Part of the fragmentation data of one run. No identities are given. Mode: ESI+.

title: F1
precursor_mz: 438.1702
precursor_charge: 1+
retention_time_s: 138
mzs: [289.1541, 229.1326, 271.1437, 317.1512, 174.0919, 152.0707, 91.8603, 98.9896]
intensities: [100, 49, 23, 11, 8, 7, 5, 5]

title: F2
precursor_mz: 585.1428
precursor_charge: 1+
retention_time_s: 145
mzs: [585.1425, 567.1280, 379.0993, 525.1182, 421.1114, 505.1333, 189.1341, 93.9668, 236.1279, 407.8996, 152.0447, 98.9111]
intensities: [100, 24, 17, 4, 4, 3, 3, 3, 3, 3, 2, 2]

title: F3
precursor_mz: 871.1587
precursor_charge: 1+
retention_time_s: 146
mzs: [403.0335, 385.0233, 825.1498, 415.0338, 409.0213, 427.0346, 723.1267, 367.0096, 397.0248, 469.0375, 397.7001, 390.7803, 595.5882, 370.1512, 729.3925, 270.3352, 150.0318]
intensities: [100, 70, 26, 24, 23, 18, 8, 7, 7, 7, 6, 6, 6, 5, 5, 5, 5]

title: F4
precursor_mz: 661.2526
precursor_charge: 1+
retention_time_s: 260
mzs: [661.2526, 618.2335, 619.2413, 431.1720, 457.1510, 472.1734, 556.1953, 590.2354, 504.2029, 629.2296, 517.2094, 444.1819, 587.2170, 558.2145, 471.1664, 503.1901, 531.1860, 421.0125]
intensities: [100, 79, 60, 44, 23, 22, 17, 11, 6, 6, 6, 6, 5, 5, 4, 4, 3, 3]

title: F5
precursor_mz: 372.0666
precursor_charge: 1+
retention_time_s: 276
mzs: [98.9842, 174.9923, 251.0002, 327.0078]
intensities: [100, 41, 22, 7]

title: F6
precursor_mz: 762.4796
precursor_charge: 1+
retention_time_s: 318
mzs: [184.0735, 277.1797, 137.0598, 185.0770, 589.4479, 621.4725, 86.0966, 186.0782, 295.1901, 231.1748, 124.9998, 249.1848, 203.1800, 111.0440]
intensities: [100, 30, 27, 26, 22, 17, 11, 10, 9, 7, 6, 6, 5, 4]

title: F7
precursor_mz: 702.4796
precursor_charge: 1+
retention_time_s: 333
mzs: [184.0736, 573.4889, 86.0966, 125.0000]
intensities: [100, 19, 12, 6]

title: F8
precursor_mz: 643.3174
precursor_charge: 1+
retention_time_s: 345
mzs: [599.3251, 567.2970, 314.0643, 132.8517, 630.4994]
intensities: [100, 24, 8, 7, 6]

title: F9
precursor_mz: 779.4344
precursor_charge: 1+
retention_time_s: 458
mzs: [667.4529, 779.4448, 146.9818, 331.2628, 596.4761, 387.2892, 137.0603]
intensities: [100, 28, 12, 5, 5, 5, 5]

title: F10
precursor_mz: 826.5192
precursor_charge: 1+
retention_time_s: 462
mzs: [184.0734, 643.4514, 685.6135, 86.0965, 758.4749]
intensities: [100, 21, 18, 17, 5]

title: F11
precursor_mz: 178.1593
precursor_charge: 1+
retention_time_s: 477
mzs: [178.1591, 131.9742, 149.9848, 115.9794, 88.0217, 89.9638, 119.0493, 159.9693, 113.9639, 150.9565, 172.9520, 121.0888, 147.9693, 149.1200, 135.1040, 133.9900, 91.0543, 90.9476, 125.9609]
intensities: [100, 20, 9, 4, 3, 3, 3, 3, 2, 1, 1, 1, 1, 1, 1, 1, 1, 1, 1]

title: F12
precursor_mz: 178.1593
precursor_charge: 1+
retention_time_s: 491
mzs: [178.1591, 131.9742, 149.9852, 88.0217, 172.9526, 119.0490, 113.9636, 90.9478, 89.9637, 159.9695, 135.1040, 149.1197, 115.9793, 154.9407, 122.9788]
intensities: [100, 12, 5, 3, 3, 3, 3, 3, 2, 1, 1, 1, 1, 1, 1]

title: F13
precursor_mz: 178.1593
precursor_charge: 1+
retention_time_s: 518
mzs: [178.1591, 119.0491, 91.0543, 131.9738, 88.0217, 172.9530, 149.9855, 135.1039, 121.0884, 90.9478, 159.9694, 81.0410, 113.9640]
intensities: [100, 16, 5, 5, 4, 1, 1, 1, 1, 1, 1, 1, 1]

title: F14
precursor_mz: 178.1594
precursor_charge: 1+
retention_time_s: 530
mzs: [178.1590, 119.0491, 88.0216, 131.9742, 91.0541, 172.9523, 149.9843, 113.9633, 141.8985]
intensities: [100, 19, 9, 8, 7, 7, 3, 2, 1]

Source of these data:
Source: Cucumis melo
MS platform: Q Exactive
Study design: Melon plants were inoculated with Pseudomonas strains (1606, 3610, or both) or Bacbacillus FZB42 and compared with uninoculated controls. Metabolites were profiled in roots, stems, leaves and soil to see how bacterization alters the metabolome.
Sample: material: leaf 1; treatment: uninoculated control
Data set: bacterized plants
